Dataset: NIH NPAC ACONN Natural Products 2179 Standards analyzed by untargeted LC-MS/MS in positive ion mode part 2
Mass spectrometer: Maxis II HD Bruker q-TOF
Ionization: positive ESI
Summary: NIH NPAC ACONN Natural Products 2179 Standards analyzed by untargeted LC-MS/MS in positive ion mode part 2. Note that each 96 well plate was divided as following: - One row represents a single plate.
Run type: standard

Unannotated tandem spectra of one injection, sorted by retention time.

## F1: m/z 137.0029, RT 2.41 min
strong (>30%): 95.009 86.993 96.000 104.014 77.988
medium (5-30%): 86.003 116.005 125.012 98.002 99.005
weak (<5%): 77.000 95.052 91.938 87.996

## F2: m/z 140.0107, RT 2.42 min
strong (>30%): 97.008 99.003 124.965 78.995
medium (5-30%): 119.016 88.992 106.010 117.013 89.987 106.955 125.959 79.019 90.981 94.972

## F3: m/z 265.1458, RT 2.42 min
strong (>30%): 204.965 116.964 142.951 176.971 201.128 143.084 157.104 186.959 159.085 160.954 79.015 175.079 185.098 168.098

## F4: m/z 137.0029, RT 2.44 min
strong (>30%): 95.009 95.999 86.991
medium (5-30%): 104.014 77.988 86.005 87.997 97.002 91.943 108.013 125.012 86.040 107.000 79.063

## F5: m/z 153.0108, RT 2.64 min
strong (>30%): 97.009 101.013 141.015 123.010
medium (5-30%): 140.981 79.021 104.994 110.021 118.017 141.979 74.935 78.995 106.973 85.910

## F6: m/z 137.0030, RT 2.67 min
strong (>30%): 95.999 95.010 104.015 86.992 86.003
medium (5-30%): 77.987 116.005 125.011 76.997 87.930 80.012 99.004
weak (<5%): 96.992 94.941

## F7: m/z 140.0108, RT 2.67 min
strong (>30%): 97.007 99.001 78.996 80.985 124.963
medium (5-30%): 118.992 88.992 125.002 125.974 115.019 105.969 79.021 106.959 106.989

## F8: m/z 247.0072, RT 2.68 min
strong (>30%): 159.008 187.002 171.905 143.012 153.894 186.929 168.917 143.983
medium (5-30%): 140.996 90.903 189.916 168.990 125.003 204.943

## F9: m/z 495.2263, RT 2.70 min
strong (>30%): 131.051 477.214 355.088 275.119 350.149
medium (5-30%): 100.077 103.057 353.084 168.962 333.126 371.096 279.073 415.082 143.088

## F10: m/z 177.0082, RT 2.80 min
strong (>30%): 95.010 104.015 96.007 116.006
medium (5-30%): 86.002 117.004 147.008 105.014 97.002 118.000 125.010 86.999 77.987 126.008

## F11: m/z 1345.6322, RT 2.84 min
strong (>30%): 275.118 431.209 449.220
medium (5-30%): 432.212 276.122 263.119 450.223 131.050 145.077
weak (<5%): 169.099 433.210 284.140 264.124 451.226

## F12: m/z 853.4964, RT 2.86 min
strong (>30%): 275.118 431.209
medium (5-30%): 131.050 432.212 449.220 276.122 145.078 263.119 233.106 450.221
weak (<5%): 141.101 169.097 113.108 264.119

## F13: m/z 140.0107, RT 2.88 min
strong (>30%): 97.009 99.003
medium (5-30%): 78.996 117.015 125.981 124.966 106.961 80.991 122.986 106.992 115.017 78.945 122.022 120.982

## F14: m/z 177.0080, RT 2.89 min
strong (>30%): 95.009 104.014 86.002
medium (5-30%): 96.006 116.006 105.012 117.005 86.995 118.002 125.012 97.003 126.009 147.009
weak (<5%): 87.994

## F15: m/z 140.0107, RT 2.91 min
strong (>30%): 99.005 97.008 78.997 80.994 120.987 124.965
medium (5-30%): 110.009 125.006 110.989 90.971 131.997 104.866 119.016 86.992

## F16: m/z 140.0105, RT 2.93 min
strong (>30%): 97.009 99.002 110.007 124.965 88.990 78.996 106.954 118.991
medium (5-30%): 80.992 76.961 115.005 119.012 125.972 90.989

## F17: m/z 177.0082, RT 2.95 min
strong (>30%): 95.009 104.014 96.007
medium (5-30%): 116.006 86.002 117.004 105.014 126.009 86.999 117.999 147.005 97.005 87.997 108.996

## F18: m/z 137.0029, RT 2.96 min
strong (>30%): 95.009 86.992 95.999 104.014 86.004
medium (5-30%): 77.989 116.006 125.012 97.001 77.000 108.011
weak (<5%): 99.009 105.016 78.013

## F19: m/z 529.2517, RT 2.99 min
strong (>30%): 313.181 295.170
medium (5-30%): 331.193 173.134 187.150 188.157 79.020 107.084 267.176 133.100 93.069 314.181 121.101 296.171

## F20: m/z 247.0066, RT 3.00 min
strong (>30%): 159.007 187.003 186.929 171.906 143.013
medium (5-30%): 168.918 143.983 168.991 140.995 125.001 90.904 153.894 189.915 108.914

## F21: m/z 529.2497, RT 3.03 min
strong (>30%): 313.180 331.190 295.170 79.020
medium (5-30%): 314.184 391.215 121.104 267.176 204.066 332.192 173.135 175.147 119.086 107.086

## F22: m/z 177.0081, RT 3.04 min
strong (>30%): 95.009 104.015
medium (5-30%): 96.007 86.002 116.006 117.004 125.012 86.994 105.015 97.005 126.009 76.997 118.002 147.006

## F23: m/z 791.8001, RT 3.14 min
strong (>30%): 280.092 258.114
medium (5-30%): 298.115 414.652 259.116 534.166 216.065 463.243 346.028 280.052 776.695 164.040 282.060 589.186

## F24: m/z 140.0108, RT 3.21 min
strong (>30%): 99.004 97.010 124.965
medium (5-30%): 88.991 117.016 111.003 109.849 123.985 80.995 119.014 106.971 125.004 78.994

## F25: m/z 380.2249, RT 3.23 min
strong (>30%): 380.223 174.056 308.166 188.071 186.056
medium (5-30%): 244.098 266.118 362.213 240.102 162.055 175.062 170.061 226.086 93.070

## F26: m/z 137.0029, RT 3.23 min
strong (>30%): 95.999 95.010 104.015 86.993 86.002 77.987
medium (5-30%): 116.006 99.006 97.003 120.963 125.014 87.927
weak (<5%): 95.100 70.003

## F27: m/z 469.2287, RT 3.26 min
strong (>30%): 79.020 295.167 169.102 313.181
medium (5-30%): 133.098 238.123 249.165 245.101 267.176 145.102 172.999 320.659 333.157 197.099

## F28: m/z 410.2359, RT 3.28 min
strong (>30%): 410.232 204.067 338.175 216.067 218.082
medium (5-30%): 274.110 256.097 296.130 205.070 192.067 392.224 339.179 352.190 270.116

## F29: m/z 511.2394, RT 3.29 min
strong (>30%): 295.170 79.020 313.182
medium (5-30%): 296.171 253.123 243.104 331.193 201.093 239.105 314.180 219.105 133.103 156.090 249.166

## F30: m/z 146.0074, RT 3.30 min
strong (>30%): 95.009 86.992 104.015 95.996 136.922 134.920
medium (5-30%): 116.005 70.953 124.947 135.925 74.018 108.958 77.000 105.979
